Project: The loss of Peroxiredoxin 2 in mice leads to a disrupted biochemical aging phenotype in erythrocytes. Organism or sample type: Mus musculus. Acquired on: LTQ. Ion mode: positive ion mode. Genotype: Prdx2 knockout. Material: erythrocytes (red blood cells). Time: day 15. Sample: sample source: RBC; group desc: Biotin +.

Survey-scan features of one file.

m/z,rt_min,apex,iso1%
600.3,5.06,5.5e4,47
649.5,5.06,5.0e4,57
825.6,5.06,4.2e4,-
214.1,5.06,3.9e4,-
686.2,5.06,3.8e4,-
693.5,5.06,3.7e4,43
281.2,5.06,3.6e4,-
806.8,5.06,3.5e4,-
688.3,5.06,3.1e4,-
389.4,5.06,3.0e4,-
375.3,5.06,2.4e4,-
495.1,5.06,2.3e4,-
717.9,5.06,2.1e4,-
708.4,5.06,2.0e4,49
496.1,5.06,2.0e4,-
808.9,5.06,1.7e4,-
665.2,5.06,1.5e4,-
522.7,5.06,1.5e4,-
549.3,5.06,1.4e4,-
612.4,5.06,1.4e4,63
744.5,5.06,1.4e4,-
510.5,5.06,1.3e4,-
673.4,5.06,1.2e4,-
660.3,5.06,1.1e4,-
263.2,5.07,7.6e4,-
398.3,5.07,7.4e4,-
384.1,5.07,3.7e4,-
687.2,5.07,3.4e4,-
219.1,5.07,2.2e4,-
499.2,5.07,1.9e4,-
630.8,5.07,1.7e4,-
604.4,5.07,1.6e4,-
859.9,5.07,1.5e4,-
284.3,5.07,6.4e4,-
477.5,5.07,2.8e4,-
768.4,5.07,1.8e4,-
567.8,5.07,1.6e4,-
237.1,5.08,8.2e4,27
454.0,5.08,7.7e4,-
435.4,5.08,5.7e4,-
255.1,5.08,4.9e4,-
497.3,5.08,1.2e4,-
424.4,5.09,7.6e4,-
253.3,5.09,5.3e4,-
737.6,5.09,4.9e4,-
717.2,5.09,4.4e4,-
294.1,5.09,4.1e4,-
695.6,5.09,3.0e4,-
586.0,5.09,2.7e4,-
720.0,5.09,2.3e4,-
830.0,5.09,2.2e4,-
222.1,5.09,1.7e4,-
514.4,5.09,1.7e4,-
574.3,5.09,1.3e4,-
507.3,5.09,1.3e4,-
582.1,5.09,1.3e4,-
516.1,5.09,1.3e4,-
851.8,5.09,7.9e4,32
460.1,5.09,4.9e4,-
850.2,5.09,4.4e4,-
563.4,5.09,3.1e4,-
378.2,5.09,2.5e4,-
266.1,5.09,2.3e4,-
559.3,5.09,2.2e4,59
544.3,5.09,2.2e4,-
734.5,5.09,2.1e4,-
524.2,5.09,1.8e4,-
593.3,5.09,1.8e4,-
772.9,5.09,1.6e4,-
572.1,5.09,1.5e4,-
657.2,5.09,1.4e4,-
531.2,5.09,1.4e4,-
546.1,5.09,1.1e4,-
372.4,5.10,6.3e4,-
528.2,5.10,5.2e4,37
854.3,5.10,5.1e4,-
830.7,5.10,3.8e4,-
336.2,5.10,2.5e4,-
222.3,5.10,2.0e4,-
652.5,5.10,1.5e4,-
856.6,5.10,1.1e4,-
811.4,5.11,4.4e4,-
754.7,5.11,2.9e4,-
353.2,5.11,2.8e4,-
575.4,5.11,2.4e4,-
625.8,5.11,1.9e4,-
745.5,5.11,1.4e4,-
313.2,5.11,4.3e4,-
558.3,5.11,3.1e4,-
570.1,5.11,2.3e4,-
551.9,5.11,1.6e4,-
712.5,5.11,1.5e4,-
490.3,5.11,1.3e4,-
421.2,5.12,7.4e4,-
423.3,5.12,6.9e4,-
399.2,5.12,6.3e4,-
227.1,5.12,4.1e4,-
457.9,5.12,4.1e4,-
415.3,5.12,3.9e4,-
315.3,5.12,3.5e4,-
335.2,5.12,2.9e4,-
553.1,5.12,2.8e4,-
557.3,5.12,1.5e4,-
724.5,5.12,1.5e4,-
824.6,5.12,7.4e4,-
834.8,5.12,5.6e4,69
470.2,5.12,4.4e4,-
309.3,5.12,4.4e4,-
663.4,5.12,4.1e4,54
310.2,5.12,3.8e4,-
459.2,5.12,3.6e4,-
448.2,5.12,2.7e4,-
658.3,5.12,2.5e4,-
790.4,5.12,1.9e4,-
406.3,5.12,1.6e4,-
638.4,5.12,1.5e4,-
493.4,5.12,1.1e4,-
477.9,5.13,4.0e4,-
414.3,5.13,3.2e4,-
380.2,5.13,2.9e4,-
619.5,5.13,2.7e4,-
614.3,5.13,2.1e4,-
657.7,5.13,2.1e4,-
684.2,5.13,1.9e4,-
408.4,5.13,1.9e4,-
481.2,5.13,1.7e4,-
549.7,5.13,1.6e4,-
660.7,5.14,8.5e4,-
610.2,5.14,7.1e4,-
685.0,5.14,7.0e4,-
505.4,5.14,6.8e4,-
305.2,5.14,4.8e4,-
413.1,5.14,4.7e4,-
533.3,5.14,3.9e4,51
333.2,5.14,3.6e4,-
704.4,5.14,3.4e4,61
748.1,5.14,3.1e4,-
436.7,5.14,2.8e4,-
307.2,5.14,2.4e4,-
655.7,5.14,2.4e4,-
659.4,5.14,2.1e4,-
707.2,5.14,1.8e4,-
379.0,5.14,1.8e4,-
525.5,5.14,1.7e4,-
753.7,5.14,1.6e4,-
760.2,5.14,1.4e4,-
457.0,5.14,1.4e4,-
783.8,5.14,1.3e4,-
258.0,5.14,6.4e4,-
306.1,5.14,6.1e4,-
311.2,5.14,4.9e4,-
388.3,5.14,4.7e4,-
412.5,5.14,4.1e4,-
272.1,5.14,4.1e4,-
858.8,5.14,4.0e4,-
679.5,5.14,3.3e4,-
655.0,5.14,3.2e4,-
552.3,5.14,2.4e4,-
842.7,5.14,2.0e4,-
740.5,5.14,1.6e4,-
640.9,5.14,1.5e4,-
722.6,5.14,1.2e4,-
244.2,5.15,7.3e4,-
409.2,5.15,6.6e4,-
718.3,5.15,5.6e4,51
369.3,5.15,4.8e4,-
405.0,5.15,4.8e4,-
323.3,5.15,3.8e4,-
314.3,5.15,3.6e4,-
221.2,5.15,2.6e4,-
720.5,5.15,2.4e4,-
476.3,5.15,1.8e4,-
387.2,5.16,7.7e4,-
276.2,5.16,7.7e4,-
804.0,5.16,7.1e4,-
427.3,5.16,6.7e4,-
299.2,5.16,6.5e4,-
329.3,5.16,6.5e4,-
543.2,5.16,6.3e4,-
447.2,5.16,5.9e4,-
403.3,5.16,5.4e4,-
404.2,5.16,5.3e4,-
823.7,5.16,5.2e4,-
536.2,5.16,5.2e4,-
259.2,5.16,5.1e4,-
523.7,5.16,5.1e4,-
829.1,5.16,4.9e4,-
540.5,5.16,4.6e4,-
364.1,5.16,4.5e4,-
328.2,5.16,4.4e4,-
386.1,5.16,4.3e4,-
273.2,5.16,4.3e4,-
547.4,5.16,4.2e4,-
425.2,5.16,3.9e4,-
591.5,5.16,3.9e4,-
373.3,5.16,3.8e4,-
818.5,5.16,3.8e4,52
674.3,5.16,3.2e4,59
767.5,5.16,3.1e4,-
672.6,5.16,3.1e4,-
